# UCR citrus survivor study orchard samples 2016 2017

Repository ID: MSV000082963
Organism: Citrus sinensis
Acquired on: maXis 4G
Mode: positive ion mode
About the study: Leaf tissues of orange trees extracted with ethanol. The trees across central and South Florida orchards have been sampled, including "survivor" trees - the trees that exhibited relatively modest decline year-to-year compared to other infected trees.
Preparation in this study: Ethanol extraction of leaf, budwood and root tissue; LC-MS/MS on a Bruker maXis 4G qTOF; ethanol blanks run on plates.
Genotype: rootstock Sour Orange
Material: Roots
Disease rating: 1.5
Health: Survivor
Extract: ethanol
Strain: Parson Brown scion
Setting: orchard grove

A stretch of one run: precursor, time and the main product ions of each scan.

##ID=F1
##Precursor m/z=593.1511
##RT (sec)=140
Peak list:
145.028 ... 134
147.042 ... 148
175.038 ... 260
177.054 ... 679
178.057 ... 49
207.064 ... 1000
208.068 ... 126
209.069 ... 68

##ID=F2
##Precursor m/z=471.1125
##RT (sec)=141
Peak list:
109.058 ... 45
127.040 ... 89
133.058 ... 63
143.083 ... 51
147.045 ... 107
162.030 ... 91
164.039 ... 43
177.054 ... 60
179.082 ... 57
190.025 ... 165
207.061 ... 93
208.039 ... 70
223.060 ... 1000
224.064 ... 113
225.064 ... 40
233.040 ... 43
307.150 ... 53
346.035 ... 40
381.125 ... 50
433.168 ... 62
469.129 ... 82

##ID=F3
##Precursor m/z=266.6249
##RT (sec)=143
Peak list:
84.960 ... 223
161.127 ... 143
163.016 ... 179
175.042 ... 174
195.018 ... 161
200.928 ... 138
209.058 ... 214
210.020 ... 174
218.932 ... 130
219.016 ... 156
219.170 ... 147
224.053 ... 277
229.084 ... 1000
230.091 ... 263
233.056 ... 902
238.050 ... 152
241.095 ... 188
246.035 ... 205
256.075 ... 179
260.042 ... 143
264.857 ... 130
265.079 ... 170

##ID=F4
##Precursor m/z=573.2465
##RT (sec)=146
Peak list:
85.031 ... 56
119.050 ... 45
121.030 ... 45
147.045 ... 61
160.076 ... 176
175.042 ... 72
205.133 ... 61
207.063 ... 186
208.069 ... 46
223.096 ... 51
308.084 ... 77
318.043 ... 91
319.044 ... 91
321.062 ... 65
367.135 ... 54
425.148 ... 127
508.179 ... 80
570.168 ... 67
571.143 ... 57
571.222 ... 46
571.282 ... 70
573.247 ... 1000

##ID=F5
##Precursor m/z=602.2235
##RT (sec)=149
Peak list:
189.078 ... 41
190.086 ... 99
207.063 ... 48
234.113 ... 1000
235.113 ... 105
396.168 ... 153
602.225 ... 594

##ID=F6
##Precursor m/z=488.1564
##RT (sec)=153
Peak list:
85.027 ... 41
105.034 ... 347
118.064 ... 60
127.039 ... 44
145.049 ... 43
219.172 ... 40
240.102 ... 1000
241.101 ... 148

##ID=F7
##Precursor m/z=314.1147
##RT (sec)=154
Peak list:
147.045 ... 177
149.059 ... 1000
150.061 ... 162
158.996 ... 169
187.105 ... 188
190.005 ... 239
192.089 ... 169
201.098 ... 158
202.085 ... 165
209.086 ... 165
215.083 ... 221
221.069 ... 169
225.074 ... 177
229.063 ... 162
229.077 ... 158
245.092 ... 188
248.109 ... 169
268.109 ... 283
273.099 ... 268
282.096 ... 423
291.085 ... 195
294.096 ... 162

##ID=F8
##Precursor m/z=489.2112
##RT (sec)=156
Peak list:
97.031 ... 216
121.064 ... 264
122.108 ... 148
145.064 ... 195
161.096 ... 224
187.079 ... 159
195.084 ... 156
197.097 ... 142
240.102 ... 383
259.167 ... 144
263.137 ... 180
287.163 ... 175
305.178 ... 256
321.185 ... 142
375.179 ... 379
383.190 ... 184
397.199 ... 180
425.191 ... 275
426.187 ... 152
471.201 ... 404
487.200 ... 142
489.206 ... 1000

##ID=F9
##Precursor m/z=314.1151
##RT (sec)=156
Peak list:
105.032 ... 203
123.044 ... 162
135.114 ... 194
144.970 ... 144
147.044 ... 194
149.019 ... 153
149.058 ... 1000
167.087 ... 144
183.038 ... 167
190.052 ... 158
193.101 ... 167
197.073 ... 162
219.063 ... 167
230.054 ... 144
233.086 ... 149
260.104 ... 234
271.099 ... 302
273.089 ... 180
282.093 ... 158
283.063 ... 176
294.079 ... 234
296.133 ... 207

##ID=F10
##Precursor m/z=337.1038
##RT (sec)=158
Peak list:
98.975 ... 46
133.165 ... 41
188.074 ... 33
193.031 ... 44
197.132 ... 33
213.089 ... 51
213.133 ... 33
214.105 ... 41
221.096 ... 38
224.101 ... 43
227.141 ... 33
234.111 ... 130
250.059 ... 36
251.067 ... 40
271.063 ... 36
295.085 ... 48
296.917 ... 41
297.082 ... 39
314.974 ... 34
335.146 ... 40
335.204 ... 40
337.106 ... 1000

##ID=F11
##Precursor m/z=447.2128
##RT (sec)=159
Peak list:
121.064 ... 121
134.059 ... 1000
135.062 ... 98
152.070 ... 64
152.107 ... 222
296.115 ... 67
447.213 ... 830

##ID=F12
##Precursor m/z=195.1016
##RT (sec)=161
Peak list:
79.047 ... 111
99.980 ... 99
107.051 ... 141
116.061 ... 88
131.050 ... 61
135.076 ... 218
139.036 ... 443
154.065 ... 164
156.056 ... 73
161.042 ... 111
161.174 ... 153
163.071 ... 126
167.068 ... 65
169.911 ... 122
170.040 ... 233
170.963 ... 244
172.039 ... 95
179.047 ... 366
180.078 ... 53
184.067 ... 198
195.098 ... 1000

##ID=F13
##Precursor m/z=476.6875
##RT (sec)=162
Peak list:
130.066 ... 210
170.062 ... 37
210.055 ... 29
229.081 ... 29
259.106 ... 29
311.124 ... 29
352.654 ... 52
353.111 ... 35
380.663 ... 29
388.170 ... 45
402.164 ... 55
409.184 ... 32
409.669 ... 39
422.176 ... 31
435.689 ... 31
436.169 ... 45
436.679 ... 59
444.688 ... 677
445.191 ... 518
445.690 ... 93
446.202 ... 42
476.685 ... 1000

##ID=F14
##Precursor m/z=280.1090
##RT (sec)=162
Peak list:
83.086 ... 111
147.045 ... 96
159.038 ... 78
159.108 ... 81
180.028 ... 111
183.075 ... 87
185.099 ... 102
191.037 ... 207
201.092 ... 108
203.071 ... 718
203.104 ... 78
204.071 ... 120
210.094 ... 126
214.004 ... 84
227.051 ... 99
232.059 ... 114
255.036 ... 99
263.090 ... 1000
264.097 ... 96
264.266 ... 93
268.096 ... 123
271.105 ... 84

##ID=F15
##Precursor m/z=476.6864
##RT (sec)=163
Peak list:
130.067 ... 118
164.080 ... 37
200.055 ... 42
227.166 ... 48
259.100 ... 43
327.145 ... 40
347.135 ... 59
366.136 ... 41
381.154 ... 67
401.171 ... 37
406.034 ... 37
422.153 ... 41
430.696 ... 40
431.218 ... 38
435.682 ... 76
436.175 ... 117
444.332 ... 48
444.688 ... 413
445.184 ... 360
445.677 ... 56
468.166 ... 47
476.685 ... 1000

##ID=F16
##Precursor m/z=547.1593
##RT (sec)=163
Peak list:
105.033 ... 230
127.039 ... 79
222.091 ... 63
240.100 ... 1000
241.107 ... 119
285.075 ... 833
286.076 ... 107
526.989 ... 53
544.247 ... 101
545.244 ... 41

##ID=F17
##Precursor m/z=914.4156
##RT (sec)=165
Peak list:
129.107 ... 610
175.041 ... 350
202.051 ... 430
207.057 ... 540
252.189 ... 450
276.094 ... 390
321.927 ... 970
374.152 ... 370
636.797 ... 370
657.978 ... 400
677.972 ... 420
700.934 ... 340
789.832 ... 450
789.980 ... 630
815.345 ... 350
833.150 ... 340
886.401 ... 370
910.352 ... 670
911.358 ... 580
912.372 ... 340
912.458 ... 350
914.421 ... 1000

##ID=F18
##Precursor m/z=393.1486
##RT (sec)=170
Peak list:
172.074 ... 113
175.039 ... 59
182.033 ... 66
188.069 ... 80
202.086 ... 218
203.089 ... 44
228.040 ... 75
239.095 ... 91
244.133 ... 56
254.119 ... 58
255.125 ... 57
256.132 ... 47
272.128 ... 1000
273.131 ... 106
375.137 ... 855
376.141 ... 198
391.079 ... 287

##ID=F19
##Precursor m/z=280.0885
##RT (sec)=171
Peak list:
85.031 ... 114
97.967 ... 71
105.031 ... 79
114.985 ... 65
125.986 ... 87
150.024 ... 65
175.064 ... 79
191.990 ... 95
197.048 ... 128
203.070 ... 79
208.985 ... 63
224.025 ... 65
237.036 ... 95
237.066 ... 79
254.052 ... 76
255.006 ... 84
255.063 ... 161
257.730 ... 76
271.081 ... 120
272.058 ... 123
272.084 ... 82
280.085 ... 1000

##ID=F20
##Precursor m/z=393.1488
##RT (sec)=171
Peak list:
147.042 ... 95
148.045 ... 97
172.079 ... 87
175.039 ... 1000
176.043 ... 69
207.062 ... 172
229.071 ... 79
231.074 ... 99
231.101 ... 980
240.100 ... 81
251.024 ... 79
251.063 ... 73
255.124 ... 109
272.129 ... 866
273.130 ... 119
276.930 ... 95
319.301 ... 79
359.079 ... 95
375.137 ... 775
376.137 ... 83
391.081 ... 121
393.149 ... 271

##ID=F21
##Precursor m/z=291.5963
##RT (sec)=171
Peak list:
85.029 ... 141
99.047 ... 51
111.043 ... 96
158.999 ... 65
177.006 ... 76
179.046 ... 84
191.030 ... 53
201.005 ... 81
207.059 ... 130
209.053 ... 51
219.017 ... 161
237.025 ... 150
254.046 ... 80
259.053 ... 52
263.008 ... 61
271.084 ... 254
272.082 ... 52
274.150 ... 55
280.090 ... 1000
281.088 ... 92
283.048 ... 56
287.091 ... 53

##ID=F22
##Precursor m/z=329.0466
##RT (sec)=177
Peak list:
171.082 ... 199
175.043 ... 179
231.049 ... 187
237.754 ... 167
245.082 ... 699
246.083 ... 244
263.050 ... 215
269.077 ... 159
271.088 ... 207
273.023 ... 159
273.077 ... 167
274.069 ... 366
281.073 ... 179
286.029 ... 305
289.067 ... 248
298.071 ... 199
302.071 ... 187
307.074 ... 1000
308.070 ... 175
315.073 ... 565
327.157 ... 577
329.043 ... 634

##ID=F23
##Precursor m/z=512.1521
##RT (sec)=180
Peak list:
128.066 ... 52
131.037 ... 44
133.053 ... 52
203.181 ... 52
229.045 ... 53
245.069 ... 44
253.049 ... 80
264.095 ... 73
269.092 ... 44
289.054 ... 69
292.104 ... 52
349.085 ... 46
379.249 ... 46
426.022 ... 46
426.149 ... 227
427.165 ... 151
428.138 ... 52
468.159 ... 174
469.167 ... 76
497.289 ... 52
502.125 ... 44
512.149 ... 1000

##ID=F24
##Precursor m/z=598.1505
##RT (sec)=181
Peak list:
131.045 ... 149
173.089 ... 244
177.031 ... 244
179.067 ... 126
207.065 ... 1000
217.041 ... 160
218.078 ... 145
231.040 ... 172
258.033 ... 332
273.058 ... 969
274.052 ... 160
275.063 ... 172
315.994 ... 126
335.095 ... 160
337.107 ... 763
369.125 ... 218
451.091 ... 260
505.121 ... 149
547.521 ... 130
580.153 ... 313
581.134 ... 225
598.154 ... 179

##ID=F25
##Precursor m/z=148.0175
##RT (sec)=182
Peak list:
105.071 ... 147
116.983 ... 133
119.050 ... 156
122.020 ... 124
125.001 ... 197
130.008 ... 385
148.017 ... 1000

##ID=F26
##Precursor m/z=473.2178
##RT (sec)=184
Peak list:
119.082 ... 123
136.074 ... 155
147.044 ... 167
173.098 ... 147
185.094 ... 159
203.178 ... 163
204.175 ... 163
223.116 ... 206
243.107 ... 155
254.923 ... 135
265.129 ... 127
292.173 ... 175
339.165 ... 135
341.898 ... 147
407.209 ... 163
411.222 ... 159
414.864 ... 139
444.764 ... 135
455.174 ... 147
455.206 ... 214
471.252 ... 187
473.213 ... 1000

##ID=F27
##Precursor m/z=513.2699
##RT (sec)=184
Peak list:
89.051 ... 164
133.046 ... 159
145.049 ... 289
147.043 ... 198
147.115 ... 147
173.098 ... 129
201.164 ... 1000
203.183 ... 461
205.063 ... 147
207.067 ... 401
215.102 ... 164
221.098 ... 138
235.031 ... 159
245.074 ... 259
289.049 ... 129
343.168 ... 142
351.092 ... 177
443.157 ... 194
466.048 ... 168
469.653 ... 159
495.191 ... 194
510.247 ... 138

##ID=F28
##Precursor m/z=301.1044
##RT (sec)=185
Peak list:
138.057 ... 64
143.105 ... 52
175.035 ... 114
187.020 ... 57
187.063 ... 100
192.056 ... 64
201.157 ... 62
203.042 ... 71
216.070 ... 71
220.916 ... 83
252.022 ... 59
254.121 ... 78
255.040 ... 57
259.053 ... 64
272.039 ... 55
277.072 ... 57
279.958 ... 59
280.081 ... 57
295.054 ... 55
299.059 ... 55
299.093 ... 66
301.106 ... 1000

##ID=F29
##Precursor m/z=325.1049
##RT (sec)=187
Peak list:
143.995 ... 82
157.041 ... 85
185.075 ... 94
191.101 ... 121
207.068 ... 132
213.055 ... 118
219.017 ... 121
227.073 ... 85
228.078 ... 121
239.734 ... 88
247.027 ... 106
253.035 ... 100
267.097 ... 194
281.114 ... 118
286.127 ... 85
292.059 ... 85
294.066 ... 88
307.086 ... 79
308.168 ... 115
310.913 ... 97
315.091 ... 88
325.104 ... 1000

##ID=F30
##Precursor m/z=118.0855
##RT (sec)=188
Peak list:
117.067 ... 110
117.107 ... 157
117.959 ... 103
118.085 ... 1000
118.121 ... 95

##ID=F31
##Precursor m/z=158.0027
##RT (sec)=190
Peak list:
90.981 ... 84
106.992 ... 431
116.976 ... 84
125.002 ... 1000
135.900 ... 68
142.980 ... 68
144.089 ... 148
158.002 ... 424

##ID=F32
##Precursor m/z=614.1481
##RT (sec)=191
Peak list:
130.050 ... 70
177.033 ... 248
189.055 ... 160
201.055 ... 155
202.042 ... 52
231.043 ... 129
243.102 ... 94
247.041 ... 70
249.035 ... 307
258.034 ... 122
261.060 ... 60
273.057 ... 1000
274.061 ... 191
275.070 ... 77
289.052 ... 206
306.074 ... 87
307.082 ... 76
451.100 ... 57
521.103 ... 54
580.142 ... 157
596.133 ... 98
614.148 ... 435

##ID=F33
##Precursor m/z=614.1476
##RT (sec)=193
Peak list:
121.027 ... 126
175.038 ... 129
177.034 ... 401
189.053 ... 374
207.068 ... 425
214.048 ... 156
232.017 ... 142
249.035 ... 218
261.060 ... 124
263.021 ... 126
273.061 ... 1000
275.053 ... 129
289.055 ... 427
305.028 ... 159
306.073 ... 344
337.108 ... 159
451.106 ... 132
468.691 ... 172
521.101 ... 137
580.143 ... 393
581.142 ... 151
614.142 ... 632

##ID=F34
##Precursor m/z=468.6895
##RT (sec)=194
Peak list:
130.063 ... 118
170.065 ... 31
183.083 ... 27
212.045 ... 26
237.087 ... 31
245.073 ... 31
260.098 ... 31
342.711 ... 29
355.134 ... 30
364.089 ... 29
377.156 ... 24
382.128 ... 33
399.781 ... 26
405.157 ... 33
446.165 ... 25
455.690 ... 48
459.687 ... 57
460.176 ... 29
460.715 ... 28
466.140 ... 59
467.080 ... 35
468.690 ... 1000

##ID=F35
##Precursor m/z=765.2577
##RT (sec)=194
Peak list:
213.084 ... 73
265.087 ... 67
409.204 ... 69
421.214 ... 166
439.216 ... 248
457.223 ... 131
465.203 ... 112
469.155 ... 75
469.196 ... 97
475.180 ... 121
483.213 ... 284
493.184 ... 69
501.211 ... 121
511.160 ... 85
512.193 ... 80
581.178 ... 153
701.217 ... 1000
702.046 ... 69
702.217 ... 276
719.220 ... 115
761.285 ... 78
762.290 ... 105

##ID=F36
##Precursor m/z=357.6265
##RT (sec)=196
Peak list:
81.068 ... 124
177.054 ... 190
186.104 ... 230
189.054 ... 739
195.074 ... 111
197.093 ... 111
203.072 ... 265
207.066 ... 111
207.129 ... 124
213.050 ... 133
230.093 ... 1000
241.086 ... 208
257.122 ... 265
258.121 ... 230
263.042 ... 111
269.093 ... 115
278.036 ... 115
281.123 ... 177
299.101 ... 173
299.131 ... 274
300.118 ... 124
340.016 ... 119

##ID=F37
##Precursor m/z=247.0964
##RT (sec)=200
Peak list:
125.004 ... 82
127.040 ... 82
128.055 ... 86
131.049 ... 122
133.043 ... 82
133.066 ... 75
147.048 ... 104
175.038 ... 269
176.042 ... 251
184.034 ... 115
187.022 ... 90
189.047 ... 194
190.025 ... 97
202.010 ... 100
204.071 ... 97
229.048 ... 93
229.089 ... 115
235.051 ... 79
235.075 ... 136
245.081 ... 79
245.128 ... 111
247.098 ... 1000

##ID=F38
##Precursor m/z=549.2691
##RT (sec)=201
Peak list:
157.100 ... 157
161.131 ... 219
163.109 ... 235
169.105 ... 144
171.120 ... 157
175.116 ... 141
191.084 ... 151
199.115 ... 147
207.065 ... 288
208.067 ... 238
209.115 ... 204
215.111 ... 179
221.126 ... 248
231.146 ... 160
323.159 ... 163
344.092 ... 151
397.241 ... 154
453.231 ... 154
471.235 ... 1000
489.244 ... 724
490.249 ... 185
519.505 ... 141

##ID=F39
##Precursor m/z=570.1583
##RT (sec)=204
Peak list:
119.049 ... 86
130.048 ... 99
131.047 ... 90
132.057 ... 102
147.044 ... 230
152.052 ... 65
172.024 ... 84
177.031 ... 256
179.047 ... 103
180.046 ... 167
226.053 ... 421
231.043 ... 64
275.051 ... 287
306.074 ... 88
329.058 ... 109
404.095 ... 1000
405.097 ... 206
406.094 ... 129
552.146 ... 660
553.149 ... 209
554.152 ... 77
570.157 ... 108

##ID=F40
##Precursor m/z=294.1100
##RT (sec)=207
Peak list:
83.089 ... 118
146.058 ... 123
163.066 ... 123
180.043 ... 290
189.007 ... 114
201.046 ... 145
204.068 ... 127
209.050 ... 197
219.088 ... 118
228.084 ... 123
236.072 ... 154
261.123 ... 114
263.068 ... 118
264.056 ... 373
268.090 ... 149
270.076 ... 114
273.057 ... 272
274.149 ... 140
275.163 ... 132
282.066 ... 224
283.057 ... 127
294.111 ... 1000

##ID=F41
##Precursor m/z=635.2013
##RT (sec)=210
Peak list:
252.122 ... 107
337.101 ... 235
350.152 ... 244
359.162 ... 463
368.168 ... 1000
368.671 ... 462
371.155 ... 196
389.166 ... 111
431.183 ... 118
449.160 ... 150
467.177 ... 315
485.185 ... 581
486.179 ... 132
521.177 ... 155
555.259 ... 168
556.266 ... 141
571.181 ... 116
573.284 ... 141
589.202 ... 185
607.200 ... 130
617.205 ... 169
635.198 ... 515

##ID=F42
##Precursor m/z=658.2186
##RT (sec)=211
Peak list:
353.147 ... 70
371.161 ... 129
389.162 ... 129
397.130 ... 78
397.171 ... 76
423.183 ... 82
437.164 ... 71
439.176 ... 75
467.174 ... 296
485.187 ... 551
486.185 ... 148
503.200 ... 139
521.173 ... 76
589.195 ... 353
590.195 ... 130
607.206 ... 175
617.186 ... 168
618.188 ... 88
635.203 ... 1000
636.200 ... 228
653.214 ... 92
658.225 ... 75

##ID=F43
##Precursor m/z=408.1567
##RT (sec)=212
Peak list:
140.072 ... 25
217.080 ... 24
220.044 ... 22
225.058 ... 20
237.087 ... 27
268.060 ... 27
280.103 ... 50
298.136 ... 22
337.132 ... 25
359.652 ... 36
364.140 ... 21
365.661 ... 23
376.659 ... 30
377.142 ... 28
377.828 ... 23
379.136 ... 37
386.144 ... 102
386.700 ... 23
387.144 ... 48
399.160 ... 44
406.161 ... 23
408.155 ... 1000

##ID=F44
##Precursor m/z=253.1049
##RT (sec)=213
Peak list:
105.032 ... 114
120.044 ... 163
121.063 ... 124
123.041 ... 485
124.043 ... 153
137.058 ... 337
164.078 ... 94
179.064 ... 307
180.074 ... 129
191.074 ... 168
192.939 ... 153
201.052 ... 139
202.011 ... 104
210.066 ... 94
212.903 ... 139
221.114 ... 153
222.071 ... 114
229.994 ... 124
234.947 ... 144
244.102 ... 144
248.849 ... 109
253.104 ... 1000

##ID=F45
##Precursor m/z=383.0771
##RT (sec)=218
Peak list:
95.047 ... 43
105.033 ... 1000
383.076 ... 232

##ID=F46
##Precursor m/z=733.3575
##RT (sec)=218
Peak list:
169.133 ... 148
207.066 ... 87
340.657 ... 74
354.659 ... 97
355.153 ... 122
376.671 ... 360
377.169 ... 320
500.244 ... 72
518.260 ... 136
550.298 ... 77
607.301 ... 72
664.344 ... 476
665.346 ... 188
692.340 ... 1000
693.343 ... 289
708.377 ... 170
709.379 ... 122
711.342 ... 83
714.383 ... 529
715.389 ... 238
731.335 ... 149
733.357 ... 341

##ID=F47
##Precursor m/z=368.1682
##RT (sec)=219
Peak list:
147.054 ... 89
159.043 ... 87
203.029 ... 148
245.089 ... 89
267.124 ... 411
268.122 ... 106
276.130 ... 441
282.149 ... 106
298.911 ... 89
304.126 ... 89
309.132 ... 101
329.652 ... 95
337.063 ... 112
337.144 ... 120
337.171 ... 260
337.668 ... 134
344.670 ... 106
346.657 ... 89
350.162 ... 101
359.161 ... 377
366.149 ... 103
368.165 ... 1000

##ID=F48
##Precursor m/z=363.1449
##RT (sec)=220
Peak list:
113.062 ... 68
115.987 ... 74
121.032 ... 65
135.002 ... 65
156.086 ... 72
159.045 ... 421
160.052 ... 138
173.096 ... 83
179.014 ... 65
187.038 ... 1000
188.046 ... 142
209.085 ... 85
231.068 ... 164
232.075 ... 70
249.130 ... 70
277.728 ... 72
287.089 ... 96
293.125 ... 70
303.107 ... 87
313.130 ... 72
322.137 ... 162
345.127 ... 135

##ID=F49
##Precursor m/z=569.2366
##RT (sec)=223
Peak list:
131.046 ... 227
177.012 ... 149
182.107 ... 167
207.067 ... 138
275.058 ... 174
313.235 ... 156
361.193 ... 142
403.227 ... 131
405.204 ... 372
421.244 ... 277
465.226 ... 1000
466.226 ... 397
507.230 ... 156
508.239 ... 287
511.765 ... 138
516.024 ... 156
548.718 ... 184
549.267 ... 273
557.151 ... 142
557.221 ... 241
567.316 ... 145
569.243 ... 578

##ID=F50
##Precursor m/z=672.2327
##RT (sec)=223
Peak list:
157.107 ... 223
325.098 ... 292
325.125 ... 248
341.152 ... 287
395.195 ... 297
413.201 ... 346
437.168 ... 228
452.108 ... 376
453.192 ... 243
497.196 ... 257
525.248 ... 653
526.186 ... 272
539.259 ... 248
543.176 ... 322
545.220 ... 579
546.205 ... 376
585.210 ... 327
629.253 ... 470
631.206 ... 361
649.221 ... 1000
650.211 ... 500
650.247 ... 396

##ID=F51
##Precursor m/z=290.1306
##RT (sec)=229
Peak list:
104.054 ... 16
105.032 ... 19
120.047 ... 32
130.065 ... 272
131.066 ... 27
161.072 ... 68
187.037 ... 24
203.067 ... 38
206.091 ... 16
212.052 ... 21
230.045 ... 19
231.063 ... 17
231.096 ... 18
232.101 ... 21
233.107 ... 248
245.082 ... 122
246.083 ... 52
262.137 ... 25
273.064 ... 74
274.057 ... 23
288.084 ... 55
290.129 ... 1000

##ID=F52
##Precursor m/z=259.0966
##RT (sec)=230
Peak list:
177.051 ... 51
187.039 ... 87
189.055 ... 78
201.055 ... 82
203.069 ... 458
205.045 ... 78
212.050 ... 71
214.052 ... 46
215.051 ... 56
217.047 ... 165
226.122 ... 106
227.070 ... 136
229.047 ... 172
230.055 ... 118
231.071 ... 50
234.944 ... 106
243.053 ... 78
244.068 ... 83
245.030 ... 60
245.079 ... 1000
252.958 ... 95
259.098 ... 979

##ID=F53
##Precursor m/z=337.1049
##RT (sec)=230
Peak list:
105.034 ... 33
159.049 ... 46
187.016 ... 29
193.077 ... 52
195.068 ... 32
236.935 ... 32
239.110 ... 38
245.071 ... 36
246.097 ... 58
252.062 ... 55
258.060 ... 38
282.007 ... 48
283.185 ... 36
285.099 ... 36
294.916 ... 44
295.920 ... 33
296.146 ... 77
302.155 ... 47
305.998 ... 36
308.908 ... 34
333.059 ... 44
337.108 ... 1000

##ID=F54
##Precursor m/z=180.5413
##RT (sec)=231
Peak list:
97.966 ... 48
121.021 ... 47
133.063 ... 44
139.962 ... 40
140.003 ... 44
141.023 ... 48
142.023 ... 66
147.023 ... 81
154.080 ... 58
158.023 ... 53
160.030 ... 215
161.051 ... 48
164.047 ... 57
169.033 ... 1000
171.040 ... 52
177.965 ... 45
178.038 ... 297
179.036 ... 63

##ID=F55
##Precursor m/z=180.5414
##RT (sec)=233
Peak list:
84.959 ... 131
107.048 ... 166
139.095 ... 131
149.058 ... 116
151.020 ... 85
156.028 ... 156
157.971 ... 55
160.024 ... 141
161.017 ... 171
164.117 ... 90
168.014 ... 146
169.034 ... 1000
169.089 ... 141
174.984 ... 116
178.017 ... 151
178.041 ... 332

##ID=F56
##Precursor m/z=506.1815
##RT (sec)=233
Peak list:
203.070 ... 179
203.182 ... 66
204.077 ... 44
227.069 ... 50
245.080 ... 1000
246.083 ... 118
262.108 ... 112
267.064 ... 377

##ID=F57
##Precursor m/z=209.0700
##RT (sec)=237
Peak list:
97.005 ... 239
97.993 ... 225
131.053 ... 197
131.976 ... 150
139.014 ... 202
144.000 ... 178
151.111 ... 375
154.993 ... 160
159.048 ... 253
172.088 ... 160
174.785 ... 155
177.050 ... 197
186.056 ... 230
189.053 ... 375
190.880 ... 174
190.974 ... 146
195.063 ... 216
197.789 ... 169
200.075 ... 178
201.051 ... 150
203.072 ... 221
209.073 ... 1000

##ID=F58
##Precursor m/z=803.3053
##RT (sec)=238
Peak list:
243.101 ... 280
244.105 ... 49
281.078 ... 56
283.094 ... 1000
284.097 ... 193
301.103 ... 234
302.108 ... 50
540.191 ... 201
540.693 ... 185
541.189 ... 67
543.201 ... 248
544.208 ... 69
577.174 ... 88

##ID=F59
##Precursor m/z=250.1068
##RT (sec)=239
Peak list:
74.951 ... 117
85.066 ... 320
121.023 ... 135
133.028 ... 221
135.028 ... 81
153.007 ... 126
153.989 ... 117
161.101 ... 104
162.092 ... 77
165.107 ... 122
166.021 ... 185
166.048 ... 644
173.045 ... 135
178.042 ... 81
179.012 ... 81
179.112 ... 86
190.049 ... 122
222.948 ... 86
227.090 ... 126
234.949 ... 86
237.033 ... 149
250.105 ... 1000

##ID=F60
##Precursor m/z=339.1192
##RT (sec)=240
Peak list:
133.097 ... 36
176.040 ... 36
206.072 ... 35
262.964 ... 48
273.082 ... 41
297.072 ... 56
297.158 ... 35
310.102 ... 48
314.931 ... 37
315.096 ... 47
321.116 ... 37
337.049 ... 35
337.103 ... 861
339.119 ... 1000

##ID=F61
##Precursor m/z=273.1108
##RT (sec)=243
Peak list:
121.030 ... 762
121.066 ... 680
122.069 ... 163
137.024 ... 1000
138.088 ... 231
170.073 ... 156
196.108 ... 163
200.089 ... 143
201.048 ... 184
202.082 ... 184
205.053 ... 204
209.036 ... 163
213.053 ... 163
216.018 ... 197
227.074 ... 252
234.954 ... 755
243.065 ... 245
251.086 ... 218
252.947 ... 279
254.086 ... 190
261.113 ... 265
273.107 ... 708

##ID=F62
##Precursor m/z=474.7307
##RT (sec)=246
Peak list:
119.084 ... 59
134.113 ... 61
135.079 ... 59
177.064 ... 54
195.070 ... 54
257.092 ... 74
266.098 ... 67
279.068 ... 65
282.056 ... 109
286.088 ... 56
293.028 ... 61
297.127 ... 54
330.125 ... 63
368.650 ... 69
424.704 ... 59
460.220 ... 113
461.230 ... 157
465.725 ... 124
466.220 ... 87
473.149 ... 117
473.200 ... 65
474.733 ... 1000

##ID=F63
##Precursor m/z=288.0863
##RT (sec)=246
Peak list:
111.079 ... 118
156.046 ... 189
171.090 ... 118
174.103 ... 189
202.059 ... 142
209.053 ... 136
220.933 ... 266
226.924 ... 172
227.088 ... 154
241.038 ... 130
254.102 ... 136
255.097 ... 130
258.039 ... 527
259.059 ... 148
260.124 ... 189
261.109 ... 136
273.064 ... 1000
273.221 ... 130
276.072 ... 130
278.136 ... 184
280.995 ... 189
286.137 ... 130
